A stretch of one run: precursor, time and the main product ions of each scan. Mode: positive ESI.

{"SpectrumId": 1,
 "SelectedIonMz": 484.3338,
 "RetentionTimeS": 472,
 "ms2": [[311.2931, 1000], [312.2962, 284], [115.1098, 165], [117.0917, 134], [482.3928, 123], [311.3277, 94], [139.1465, 79], [185.1297, 77], [85.0979, 73], [267.2655, 69], [469.2558, 69], [309.2798, 63], [327.2742, 59], [81.0326, 56], [455.7249, 56], [214.1105, 54], [262.2523, 54], [313.2632, 52]]}

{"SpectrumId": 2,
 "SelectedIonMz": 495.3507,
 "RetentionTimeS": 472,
 "ms2": [[311.2935, 1000], [133.0853, 277], [312.2948, 238], [89.0599, 191], [177.1110, 176], [221.1408, 69], [309.1839, 44]]}

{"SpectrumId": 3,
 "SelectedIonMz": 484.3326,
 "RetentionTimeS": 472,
 "ms2": [[311.2943, 1000], [312.2909, 293], [481.3523, 125], [185.1345, 117], [166.0891, 113], [267.2645, 100], [133.0852, 94], [482.2935, 94], [87.0414, 90], [177.1086, 88], [389.1980, 82], [243.1709, 75], [481.5393, 73], [482.2553, 73], [89.0567, 71], [117.0982, 69], [178.1118, 69], [151.1523, 65]]}

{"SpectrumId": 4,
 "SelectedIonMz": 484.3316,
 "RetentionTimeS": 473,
 "ms2": [[311.2937, 1000], [312.3004, 300], [482.3638, 128], [89.0590, 110], [87.0424, 92], [81.0329, 89], [482.4084, 77], [267.2688, 75], [377.2128, 74], [133.0823, 67], [464.2957, 67], [351.2082, 61], [188.1033, 59], [233.1805, 56], [117.0886, 54], [115.0332, 49], [95.0869, 48], [481.3413, 47]]}

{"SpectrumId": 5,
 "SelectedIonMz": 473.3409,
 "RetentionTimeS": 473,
 "ms2": [[311.2924, 1000], [133.0865, 300], [89.0599, 283], [312.2953, 154], [177.1111, 140], [117.0905, 130], [313.3024, 80], [471.3370, 68], [307.1259, 53], [117.0659, 50], [324.3332, 50], [459.2864, 46], [80.0546, 43], [179.1174, 40], [199.1300, 40], [268.2812, 40]]}

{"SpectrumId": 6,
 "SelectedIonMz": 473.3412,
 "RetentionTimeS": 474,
 "ms2": [[311.2938, 1000], [471.3296, 300], [133.0843, 219], [89.0621, 201], [312.3016, 164], [117.0893, 133], [109.1034, 125], [173.1436, 116], [177.1123, 112], [419.2397, 90], [107.0838, 81], [340.7674, 79], [470.2984, 77], [153.0018, 72], [222.1414, 72], [311.3459, 70], [275.2610, 66], [395.2814, 66]]}

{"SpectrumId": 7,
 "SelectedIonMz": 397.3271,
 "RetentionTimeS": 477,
 "ms2": [[397.3311, 1000], [308.1210, 101], [395.2205, 92], [135.0776, 73], [186.0762, 71], [177.1094, 65], [163.1117, 60], [378.3320, 60], [187.0755, 54], [199.0713, 54], [169.1018, 52], [395.3581, 46], [191.1423, 43]]}

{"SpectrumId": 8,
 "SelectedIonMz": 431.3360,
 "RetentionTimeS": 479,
 "ms2": [[311.2934, 1000], [312.2980, 213], [120.0799, 134], [166.0876, 134], [98.9839, 44], [429.3313, 42]]}

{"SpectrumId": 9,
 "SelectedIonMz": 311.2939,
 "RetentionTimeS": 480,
 "ms2": [[311.2958, 1000], [83.0867, 26], [85.1007, 19], [97.0673, 17], [88.0743, 16], [155.1095, 16], [134.1080, 16], [309.2896, 16], [81.0686, 15], [191.1815, 14], [256.2717, 13], [97.0998, 12], [253.1891, 12], [179.1427, 11], [292.8885, 9], [242.1980, 8], [309.2433, 8]]}

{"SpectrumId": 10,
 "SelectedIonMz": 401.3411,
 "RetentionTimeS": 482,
 "ms2": [[401.3420, 1000], [383.3376, 141], [271.2092, 131], [151.0980, 108], [175.1131, 97], [257.1920, 92], [311.2928, 87], [86.0977, 83], [239.1804, 65], [132.1004, 62], [172.1190, 62], [249.0884, 62], [157.1086, 58], [212.1515, 58], [353.3644, 57], [134.0837, 55], [345.3536, 55], [163.1157, 53]]}

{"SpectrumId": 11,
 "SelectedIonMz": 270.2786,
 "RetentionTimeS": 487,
 "ms2": [[270.2801, 1000], [252.2689, 95], [83.0863, 83], [113.0583, 83], [131.0753, 64], [98.1041, 59], [98.9835, 59], [85.1021, 57], [163.1472, 57], [127.0990, 52]]}

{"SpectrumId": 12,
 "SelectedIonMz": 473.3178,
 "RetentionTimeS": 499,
 "ms2": [[361.1920, 1000], [473.3113, 820], [305.1308, 571], [417.2532, 468], [249.0672, 458], [471.3275, 204], [362.1979, 161], [418.2572, 161], [306.1331, 125], [98.9857, 97], [250.0646, 71], [267.0894, 68], [111.1209, 65], [363.1961, 58], [397.3245, 58], [79.0629, 55], [83.0832, 46], [134.0966, 45]]}

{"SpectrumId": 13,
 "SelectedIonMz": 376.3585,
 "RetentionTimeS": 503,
 "ms2": [[376.3566, 1000], [88.1115, 144], [114.0903, 98], [306.2852, 93], [212.2008, 85], [374.3439, 73], [330.8634, 71], [180.0902, 68], [169.1388, 61], [271.2389, 61], [289.2512, 61], [145.1015, 59], [289.2806, 56], [307.2766, 51], [264.2368, 46], [169.1017, 44], [179.1416, 44]]}

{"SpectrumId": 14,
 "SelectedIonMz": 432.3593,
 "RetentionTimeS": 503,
 "ms2": [[191.1053, 1000], [432.3580, 526], [98.9832, 335], [164.0812, 329], [151.0744, 179], [152.0819, 165], [189.0928, 65], [165.0919, 54], [135.0821, 53], [413.3418, 49], [163.1153, 46], [217.1206, 46], [145.1039, 45], [192.1087, 44], [163.0752, 43], [173.0992, 41], [252.2747, 41]]}

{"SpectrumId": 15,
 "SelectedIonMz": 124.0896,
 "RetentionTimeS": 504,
 "ms2": [[124.0876, 1000], [83.0600, 128]]}

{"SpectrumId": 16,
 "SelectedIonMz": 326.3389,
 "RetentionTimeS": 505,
 "ms2": [[326.3424, 1000], [284.2951, 959], [285.2968, 142], [256.2690, 123], [131.0838, 99], [209.1045, 89], [83.0857, 77], [83.0481, 68], [109.0983, 65], [287.3082, 65], [173.1291, 63], [137.0932, 53], [313.1004, 51], [252.1734, 48], [310.2565, 46], [159.1058, 43], [324.3274, 41]]}

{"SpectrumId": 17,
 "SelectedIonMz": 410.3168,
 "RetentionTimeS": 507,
 "ms2": [[410.3191, 1000], [151.0752, 687], [152.0791, 156], [189.0889, 152], [150.0696, 140], [81.0687, 138], [259.2390, 120], [123.1147, 113], [217.1908, 112], [234.1614, 99], [83.0865, 97], [164.0766, 86], [175.0755, 85], [245.1515, 79], [274.1845, 79], [93.0685, 71], [107.0843, 64], [408.1930, 64]]}

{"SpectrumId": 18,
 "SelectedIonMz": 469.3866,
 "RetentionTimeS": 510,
 "ms2": [[469.3880, 1000], [467.3336, 181], [466.5285, 20], [149.1355, 15], [101.0592, 14], [467.5399, 13], [227.8529, 12], [298.6836, 12], [467.4308, 10], [165.1643, 10], [289.1528, 9], [451.4163, 9], [199.1720, 9], [90.0639, 8], [284.3333, 8], [457.1935, 8], [151.1100, 7], [264.2719, 7]]}

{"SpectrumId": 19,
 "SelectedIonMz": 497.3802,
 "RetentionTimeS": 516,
 "ms2": [[497.3799, 1000], [160.0748, 399], [494.5692, 268], [495.5752, 118], [161.0797, 92], [494.3943, 74], [123.1220, 72], [155.0096, 70], [479.3934, 70], [173.0961, 61], [387.3246, 57], [433.3181, 55], [83.0854, 54], [361.7157, 54], [109.0957, 52], [115.0517, 52], [256.2118, 52], [329.2708, 50]]}

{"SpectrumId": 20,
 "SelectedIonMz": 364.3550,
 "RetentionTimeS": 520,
 "ms2": [[364.3578, 1000], [133.0929, 76], [85.0413, 62], [87.0427, 62], [199.1669, 62], [84.0418, 58], [134.0852, 49], [254.8669, 48], [296.3265, 48], [203.1680, 46], [171.1406, 44], [179.0826, 44], [289.1266, 41], [100.1193, 39], [349.3219, 39], [233.0358, 35], [251.1810, 34], [125.1326, 30]]}

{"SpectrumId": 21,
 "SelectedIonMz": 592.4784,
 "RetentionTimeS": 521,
 "ms2": [[199.1676, 1000], [227.2011, 949], [592.4833, 696], [255.2317, 552], [171.1383, 493], [352.2510, 402], [590.4797, 271], [117.0897, 237], [200.1740, 219], [233.1750, 205], [366.2663, 163], [117.0531, 160], [256.2326, 154], [228.2023, 131], [334.2459, 123], [311.2982, 118], [348.2596, 99], [227.1485, 98]]}

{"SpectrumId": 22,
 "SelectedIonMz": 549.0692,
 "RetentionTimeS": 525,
 "ms2": [[117.0899, 1000], [175.1329, 958], [233.1741, 312], [255.2318, 219], [227.1988, 155], [311.2910, 151], [171.1340, 128], [291.2147, 121], [147.1201, 109], [108.0853, 106], [115.0718, 106], [146.1117, 87], [109.0930, 85], [531.4148, 79], [87.0464, 76], [118.0969, 76], [349.2583, 76], [234.1751, 74]]}

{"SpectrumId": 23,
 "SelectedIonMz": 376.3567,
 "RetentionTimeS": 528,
 "ms2": [[376.3618, 1000], [195.1165, 144], [89.0604, 105], [237.0540, 91], [251.1761, 89], [318.1483, 78], [358.2610, 66], [269.2267, 64], [86.0959, 53], [172.1221, 44]]}

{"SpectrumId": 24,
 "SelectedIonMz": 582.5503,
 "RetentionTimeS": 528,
 "ms2": [[564.5344, 1000], [264.2675, 764], [565.5395, 264], [252.2678, 206], [282.2773, 155], [265.2723, 148], [546.5220, 120], [561.4783, 69], [283.2851, 62], [562.5103, 58], [547.5227, 53], [566.5445, 51], [579.4187, 50], [543.4888, 49], [558.0195, 46], [528.5104, 45], [580.4794, 42], [579.5026, 41]]}

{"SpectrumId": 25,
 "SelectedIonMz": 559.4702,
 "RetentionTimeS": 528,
 "ms2": [[559.4746, 1000], [117.0895, 897], [557.4509, 463], [175.1337, 351], [215.1438, 338], [186.1225, 277], [233.1783, 244], [81.0305, 241], [145.0987, 241], [244.1633, 232], [279.2367, 183], [515.3171, 180], [331.2002, 164], [185.1328, 151], [234.1871, 145], [129.0810, 141], [291.2393, 141], [305.2455, 141]]}

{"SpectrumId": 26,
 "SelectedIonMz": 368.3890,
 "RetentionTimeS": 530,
 "ms2": [[368.3901, 1000], [200.1984, 107], [349.3063, 94], [183.1901, 73], [104.0698, 63], [366.3586, 60], [196.1124, 58], [313.2784, 53], [155.0850, 45], [161.1349, 45], [164.1466, 43], [141.0552, 38], [161.0968, 33], [172.1741, 33]]}

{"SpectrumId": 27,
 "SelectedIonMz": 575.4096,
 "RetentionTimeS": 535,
 "ms2": [[117.0899, 1000], [175.1325, 375], [81.0321, 290], [389.2572, 169], [559.4672, 169], [186.1220, 158], [99.0792, 138], [161.1303, 121], [151.1542, 117], [291.2206, 115], [239.2073, 103], [573.4348, 103], [233.1666, 101], [215.1425, 95], [313.1983, 93], [557.4655, 91], [83.0884, 89], [334.2382, 84]]}

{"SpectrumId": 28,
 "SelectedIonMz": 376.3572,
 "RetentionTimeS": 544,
 "ms2": [[376.3574, 1000], [227.1995, 120], [374.3683, 91], [151.0933, 86], [148.0901, 75], [183.2121, 70], [86.0965, 63], [93.0667, 63], [356.2615, 63], [180.1369, 57], [347.0724, 54], [130.0805, 52], [177.1236, 52], [195.1235, 52], [180.0590, 50], [319.1329, 48], [357.2514, 45], [166.1254, 43]]}

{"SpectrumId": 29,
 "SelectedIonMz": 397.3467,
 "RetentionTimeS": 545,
 "ms2": [[397.3495, 1000], [109.0661, 318], [299.1605, 184], [97.0645, 164], [189.1692, 139], [121.0989, 117], [177.1275, 114], [124.0853, 109], [135.1206, 97], [95.0885, 92], [120.0888, 92], [270.0914, 92], [395.3220, 92], [109.1038, 89], [313.2609, 87], [319.3331, 79], [147.1090, 77], [201.1599, 74]]}

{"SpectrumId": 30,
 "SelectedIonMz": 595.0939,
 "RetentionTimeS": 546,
 "ms2": [[117.0897, 1000], [175.1318, 581], [313.2736, 349], [310.3106, 314], [186.1208, 286], [81.0301, 240], [233.1737, 217], [99.0799, 196], [215.1460, 173], [349.2542, 156], [118.0950, 133], [593.5156, 130], [593.5931, 122], [368.2683, 120], [265.2513, 107], [311.3119, 107], [291.2167, 103], [292.2134, 103]]}

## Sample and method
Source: Homo sapiens
Acquired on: maXis
Study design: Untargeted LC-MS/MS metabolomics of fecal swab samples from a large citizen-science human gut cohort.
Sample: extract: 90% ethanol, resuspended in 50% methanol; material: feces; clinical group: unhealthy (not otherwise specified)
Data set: AmericanGut3K dataset
Tags: Fecal
